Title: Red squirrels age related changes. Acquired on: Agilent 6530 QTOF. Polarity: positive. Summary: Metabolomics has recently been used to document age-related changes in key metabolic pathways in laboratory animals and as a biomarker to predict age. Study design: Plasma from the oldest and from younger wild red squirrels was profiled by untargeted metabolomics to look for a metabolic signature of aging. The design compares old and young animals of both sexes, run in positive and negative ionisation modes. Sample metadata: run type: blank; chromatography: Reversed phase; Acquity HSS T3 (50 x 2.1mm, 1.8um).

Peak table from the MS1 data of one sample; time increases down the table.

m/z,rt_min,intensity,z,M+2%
857.227,12.27,9.4e3,-,-
857.825,12.27,7.4e3,-,-
858.022,12.27,4.8e3,-,-
612.729,12.27,3.1e3,-,-
857.424,12.28,1.1e4,-,-
857.625,12.28,1.1e4,-,-
308.165,12.28,8.2e3,-,-
151.076,12.28,7.9e3,-,-
714.519,12.28,7.4e3,3,-
715.018,12.28,5.8e3,-,-
857.026,12.29,4.1e3,-,-
714.358,12.29,3.0e3,-,-
632.325,12.30,2.0e4,1,-
355.128,12.30,1.4e4,1,5
790.405,12.30,1.4e4,2,-
790.656,12.30,1.4e4,1,-
633.126,12.30,1.3e4,-,-
790.155,12.30,8.7e3,1,-
301.119,12.32,1.6e4,1,4
223.096,12.32,3.5e3,-,-
312.218,12.37,4.4e3,1,-
585.272,12.40,2.2e4,1,9
347.162,12.41,6.9e3,-,-
519.221,12.41,4.5e3,1,9
303.196,12.42,5.3e3,1,-
238.142,12.44,5.3e3,-,-
198.149,12.44,4.1e3,-,-
216.160,12.44,3.7e3,-,-
195.100,12.46,1.1e4,1,-
155.107,12.46,5.9e3,1,-
774.391,12.48,6.4e3,-,-
774.590,12.49,6.3e3,-,-
774.789,12.49,4.1e3,-,-
774.192,12.51,5.6e3,1,-
764.370,12.52,1.5e4,-,-
763.569,12.52,1.2e4,1,-
954.463,12.52,6.6e3,2,-
954.209,12.52,4.2e3,2,-
253.099,12.54,3.4e3,-,-
619.337,12.64,8.0e3,2,-
521.764,12.67,5.8e3,2,-
532.754,12.67,3.4e3,2,-
263.091,12.68,4.1e3,1,-
143.960,12.72,4.7e3,-,-
687.595,12.78,3.2e3,2,-
908.799,12.79,4.1e3,3,-
676.667,12.80,5.1e3,3,-
251.128,12.81,3.4e3,-,-
552.009,12.82,6.2e3,2,-
556.001,12.82,5.0e3,2,-
730.354,12.83,8.8e3,3,-
552.258,12.83,8.6e3,2,-
556.252,12.83,4.8e3,2,-
548.514,12.83,4.2e3,2,-
741.000,12.84,3.2e3,3,-
548.764,12.84,3.1e3,2,-
482.735,12.87,1.2e4,2,-
964.462,12.87,3.3e3,1,-
822.186,12.91,3.0e3,-,-
655.330,12.95,1.9e4,1,-
791.992,12.95,1.3e4,1,-
792.192,12.95,1.0e4,-,-
791.789,12.95,9.4e3,-,-
989.742,12.95,6.1e3,-,-
989.490,12.95,5.4e3,2,-
143.960,12.95,4.7e3,-,-
792.594,12.95,4.7e3,-,-
818.912,12.96,1.9e4,1,-
656.128,12.96,1.5e4,-,-
791.794,12.96,1.1e4,-,-
792.392,12.96,7.5e3,-,-
791.594,12.96,5.0e3,-,-
990.243,12.96,3.2e3,-,-
492.228,13.00,7.0e3,3,-
729.857,13.00,4.7e3,2,-
486.907,13.00,3.9e3,3,-
479.581,13.00,3.4e3,3,-
302.233,13.01,1.1e4,1,4
497.550,13.01,3.5e3,3,-
197.115,13.02,3.1e3,-,-
540.530,13.12,3.6e3,-,-
332.244,13.15,3.4e3,1,-
185.117,13.16,3.5e3,-,-
225.111,13.17,7.0e3,1,-
314.234,13.18,4.2e3,-,-
591.318,13.21,9.3e3,1,-
275.065,13.22,7.0e3,-,-
191.107,13.22,2.1e4,1,-
138.034,13.22,6.0e3,-,-
237.113,13.22,6.0e3,1,-
291.031,13.22,3.2e3,-,-
723.614,13.22,3.2e3,2,-
307.091,13.23,6.2e3,1,11
159.117,13.23,3.9e3,-,-
222.149,13.23,3.7e3,-,-
205.122,13.24,1.9e4,1,-
347.161,13.24,3.4e3,1,-
224.127,13.28,5.2e3,-,-
609.327,13.29,1.4e4,-,-
609.078,13.29,1.1e4,2,-
202.144,13.29,4.0e3,-,-
593.333,13.30,5.8e3,1,-
609.829,13.30,5.1e3,-,-
811.768,13.30,4.0e3,3,-
332.071,13.31,1.9e4,1,7
302.233,13.34,5.2e3,1,-
177.126,13.38,5.2e3,-,-
259.085,13.51,1.7e4,1,-
238.106,13.52,5.6e3,-,-
595.350,13.53,5.8e3,1,23
369.146,13.60,1.1e4,1,-
361.201,13.60,9.2e3,1,-
383.184,13.60,3.1e3,-,-
601.960,13.62,3.2e3,3,-
946.009,13.65,7.6e3,2,-
483.245,13.65,4.4e3,2,-
482.994,13.65,4.1e3,2,-
347.161,13.67,1.8e4,1,-
236.072,13.69,7.9e3,-,-
214.090,13.69,7.5e3,-,-
561.398,13.72,9.0e3,1,-
473.345,13.72,6.6e3,1,-
595.381,13.72,5.3e3,-,-
551.356,13.72,4.9e3,1,-
429.318,13.72,3.6e3,1,-
517.371,13.73,8.4e3,1,-
943.990,13.73,3.6e3,1,-
605.424,13.73,8.2e3,1,11
649.450,13.73,6.4e3,-,-
639.408,13.73,5.0e3,-,-
693.476,13.73,4.4e3,-,-
851.062,13.76,2.1e4,3,-
858.389,13.76,9.8e3,3,-
648.284,13.76,3.9e3,2,-
864.042,13.76,3.9e3,-,-
299.139,13.77,5.2e3,1,8
507.329,13.77,3.8e3,1,-
464.218,13.78,8.1e3,1,7
583.295,13.82,1.6e4,1,-
583.496,13.82,1.3e4,-,-
583.096,13.82,1.1e4,-,-
583.696,13.82,8.6e3,-,-
728.619,13.83,1.7e4,2,-
583.897,13.83,3.8e3,-,-
683.434,13.84,3.5e3,-,-
185.117,13.92,1.7e4,1,-
299.139,13.92,4.4e3,1,-
203.128,13.93,7.4e3,1,-
184.991,13.96,4.7e3,-,-
649.449,13.97,3.5e3,-,-
693.478,13.98,3.1e3,1,14
385.199,14.03,1.8e4,1,7
249.111,14.07,3.6e3,1,-
861.665,14.09,3.5e3,-,-
347.161,14.12,2.0e4,1,-
561.395,14.14,3.1e3,-,-
649.450,14.14,3.1e3,1,-
143.032,14.15,9.4e3,-,-
325.212,14.15,5.4e3,1,-
689.844,14.18,1.1e4,2,-
565.262,14.18,5.3e3,1,12
689.595,14.18,8.2e3,2,-
919.124,14.18,3.2e3,3,-
769.069,14.21,5.0e3,3,-
319.117,14.22,3.5e3,-,-
315.134,14.23,6.6e3,1,-
755.986,14.23,4.3e3,-,-
670.993,14.23,1.2e4,3,-
678.320,14.23,6.9e3,3,-
502.296,14.23,5.3e3,1,-
755.786,14.23,3.5e3,-,-
641.332,14.24,3.3e3,2,-
239.070,14.27,4.0e3,-,-
216.078,14.27,3.1e3,-,-
217.086,14.28,8.0e3,1,-
241.141,14.33,6.7e3,-,-
209.117,14.34,4.1e3,-,-
237.111,14.35,4.2e3,-,-
252.157,14.36,6.6e3,1,-
230.176,14.36,5.8e3,-,-
107.029,14.36,3.4e3,-,-
212.164,14.37,5.2e3,-,-
248.168,14.37,4.4e3,-,-
277.106,14.38,5.1e3,1,-
310.141,14.40,4.8e3,-,-
287.126,14.44,1.2e4,1,4
265.143,14.45,1.6e4,1,-
264.135,14.45,1.2e4,-,-
163.111,14.45,1.1e4,1,-
263.128,14.45,6.2e3,-,-
151.075,14.45,4.5e3,-,-
304.264,14.45,3.4e3,-,-
247.133,14.46,6.6e3,-,-
197.115,14.48,9.0e3,1,-
261.110,14.52,8.7e3,-,-
314.233,14.58,6.2e3,-,-
213.146,14.59,5.2e3,-,-
563.247,14.61,4.6e3,1,13
365.232,14.61,3.6e3,-,-
347.222,14.63,3.5e3,-,-
315.135,14.63,7.7e3,1,-
214.180,14.64,5.1e3,1,-
236.162,14.65,3.5e3,-,-
268.189,14.66,4.6e3,-,-
261.112,14.72,1.4e4,1,-
182.117,14.73,9.1e3,-,-
310.108,14.74,4.3e3,-,-
301.142,14.75,4.1e3,1,-
358.259,14.78,7.9e3,1,-
191.164,14.83,6.5e3,-,-
376.626,14.83,3.1e3,2,-
115.112,14.83,3.0e3,-,-
59.050,14.83,3.9e3,-,-
216.196,14.84,6.8e3,1,-
238.179,14.86,7.7e3,-,-
365.243,14.87,3.5e3,1,-
281.140,14.88,4.5e3,1,-
321.132,14.88,8.4e3,1,-
551.212,14.88,3.5e3,1,-
389.163,14.91,8.3e3,1,35
405.137,14.92,4.6e3,2,-
219.174,15.02,3.9e3,1,-
149.003,15.08,3.0e3,-,-
239.127,15.09,4.6e3,1,-
245.079,15.16,1.6e4,1,-
177.056,15.16,5.9e3,-,-
209.115,15.17,6.1e3,-,-
143.960,15.17,5.7e3,-,-
223.100,15.17,3.4e3,-,-
657.684,15.21,4.4e3,3,-
347.186,15.21,4.1e3,1,-
334.238,15.25,6.9e3,1,6
241.178,15.28,5.2e3,-,-
219.175,15.28,4.9e3,1,-
490.207,15.30,6.5e3,1,10
233.118,15.37,1.6e4,1,-
397.215,15.37,3.6e3,1,13
232.190,15.41,4.1e3,-,-
413.138,15.43,7.6e3,1,11
158.154,15.43,2.2e4,1,-
180.136,15.43,1.0e4,1,-
271.206,15.44,1.4e4,1,-
255.161,15.44,3.3e3,-,-
357.204,15.45,1.7e4,1,-
489.174,15.45,5.2e3,-,-
480.176,15.47,3.2e3,-,-
584.262,15.48,4.3e3,-,-
583.257,15.48,3.5e3,-,-
328.249,15.48,1.8e4,1,-
616.255,15.48,3.3e3,1,21
219.138,15.50,8.7e3,1,-
328.249,15.62,1.3e4,1,-
310.108,15.62,1.2e4,1,-
315.135,15.62,3.4e3,1,-
142.966,15.66,5.3e3,-,-
251.127,15.73,4.6e3,-,-
143.960,15.76,5.9e3,-,-
143.963,15.82,6.0e3,-,-
439.194,15.82,4.3e3,1,-
158.007,15.83,3.3e3,-,-
247.129,15.85,4.2e3,-,-
325.060,15.88,6.1e3,-,-
118.036,15.88,4.8e3,-,-
320.081,15.88,4.1e3,1,-
241.108,15.89,1.9e4,1,-
138.550,15.89,1.5e4,-,-
336.053,15.89,1.1e4,1,18
503.190,15.89,1.1e4,1,-
260.082,15.89,1.0e4,2,-
311.078,15.89,3.6e3,-,-
160.545,15.89,1.2e4,2,-
255.125,15.89,5.9e3,1,-
519.155,15.89,5.8e3,1,-
759.253,15.89,4.7e3,1,-
535.126,15.89,4.6e3,1,-
139.052,15.89,3.3e3,-,-
279.060,15.90,7.0e3,1,-
326.048,15.92,1.0e4,-,-
509.149,15.93,7.7e3,-,-
285.072,15.93,5.9e3,-,-
274.184,15.93,5.4e3,-,-
277.142,15.94,8.1e3,1,-
739.245,15.94,3.2e3,-,-
230.094,15.94,1.2e4,-,-
310.078,15.94,6.9e3,-,-
357.067,15.94,5.3e3,1,-
185.096,15.95,2.2e4,1,-
155.542,15.95,2.0e4,2,-
499.143,15.95,1.3e4,1,-
367.075,15.95,9.2e3,1,43
250.076,15.95,9.1e3,2,-
135.029,15.95,8.6e3,1,-
248.129,15.95,8.6e3,-,-
315.055,15.95,8.5e3,1,12
729.235,15.95,6.8e3,1,16
275.066,15.95,5.9e3,1,-
351.102,15.95,3.7e3,-,-
517.179,15.95,3.1e3,-,-
333.093,15.96,3.9e3,1,-
209.117,15.98,4.1e3,-,-
237.147,15.99,3.5e3,-,-
282.140,16.00,3.2e3,-,-
509.356,16.01,5.5e3,1,-
740.090,16.05,6.2e3,-,-
223.132,16.06,6.6e3,-,-
271.088,16.06,4.0e3,-,-
739.951,16.07,7.3e3,-,-
245.115,16.07,6.0e3,-,-
740.229,16.07,3.6e3,-,-
862.942,16.08,9.1e3,3,-
739.808,16.08,6.9e3,-,-
862.777,16.08,5.3e3,3,-
740.238,16.08,4.7e3,-,-
739.665,16.09,4.7e3,-,-
143.962,16.18,5.8e3,-,-
274.184,16.21,5.7e3,-,-
167.107,16.28,4.3e3,-,-
253.142,16.29,5.2e3,-,-
121.099,16.29,9.4e3,1,-
777.693,16.40,1.6e4,1,-
172.977,16.43,1.2e4,-,-
340.195,16.49,4.6e3,1,13
235.133,16.53,4.0e3,-,-
330.265,16.54,9.8e3,1,-
275.127,16.54,6.9e3,1,-
211.131,16.54,4.4e3,1,-
429.241,16.55,1.7e4,1,-
143.960,16.55,6.2e3,-,-
171.138,16.56,3.4e3,-,-
121.098,16.59,8.3e3,-,-
167.106,16.59,4.9e3,1,-
272.129,16.59,4.8e3,-,-
277.144,16.59,3.1e3,-,-
418.223,16.64,4.2e3,1,11
507.226,16.64,4.1e3,1,-
404.208,16.64,1.7e4,1,5
425.138,16.64,4.0e3,1,-
355.174,16.68,8.3e3,1,-
289.179,16.68,3.2e3,1,-
330.158,16.71,3.3e3,-,-
299.140,16.72,6.8e3,-,-
253.142,16.73,1.3e4,1,-
227.164,16.73,3.0e3,-,-
213.148,16.74,6.5e3,1,-
224.100,16.75,4.6e3,-,-
281.099,16.75,3.4e3,1,-
263.127,16.75,3.2e3,-,-
271.090,16.76,5.9e3,-,-
342.265,16.77,9.3e3,1,-
240.070,16.77,4.3e3,1,-
265.142,16.79,1.8e4,1,-
225.149,16.79,7.4e3,1,-
143.963,16.87,6.4e3,-,-
366.265,16.88,3.6e3,1,-
342.264,16.93,2.1e4,1,-
345.135,16.94,3.1e3,-,-
342.264,17.08,1.4e4,-,-
348.991,17.09,3.7e3,-,-
350.988,17.09,3.3e3,-,-
182.985,17.10,1.0e4,-,-
327.009,17.10,3.0e3,-,-
257.171,17.15,4.1e3,1,-
274.275,17.19,1.1e4,1,-
259.095,17.21,3.6e3,-,-
265.144,17.24,5.3e3,1,-
276.200,17.26,6.4e3,1,-
207.136,17.27,3.9e3,-,-
443.233,17.28,3.7e3,1,-
415.155,17.29,4.5e3,-,-
491.189,17.29,3.2e3,-,-
193.122,17.29,3.1e3,-,-
585.271,17.34,7.1e3,1,-
349.202,17.34,3.7e3,-,-
277.142,17.36,3.3e3,1,-
335.188,17.38,4.9e3,1,-
181.103,17.38,3.1e3,-,-
235.135,17.39,3.3e3,-,-
253.143,17.44,4.1e3,1,-
342.264,17.44,3.5e3,-,-
143.033,17.45,9.5e3,-,-
300.200,17.46,1.6e4,1,-
283.242,17.46,4.4e3,-,-
289.215,17.46,4.2e3,1,-
301.248,17.46,3.1e3,-,-
333.168,17.48,2.1e4,1,-
311.188,17.48,1.8e4,1,4
230.248,17.48,7.5e3,1,-
234.589,17.53,5.7e3,1,-
149.059,17.54,1.1e4,1,-
279.055,17.54,5.3e3,-,-
193.123,17.54,3.4e3,-,-
326.043,17.54,3.0e3,-,-
158.054,17.54,1.3e4,-,-
217.085,17.54,4.0e3,1,-
249.145,17.59,3.2e3,-,-
277.179,17.59,3.1e3,1,-
290.270,17.60,1.4e4,1,-
274.274,17.62,3.5e3,1,-
386.291,17.62,3.5e3,1,-
334.296,17.66,4.2e3,-,-
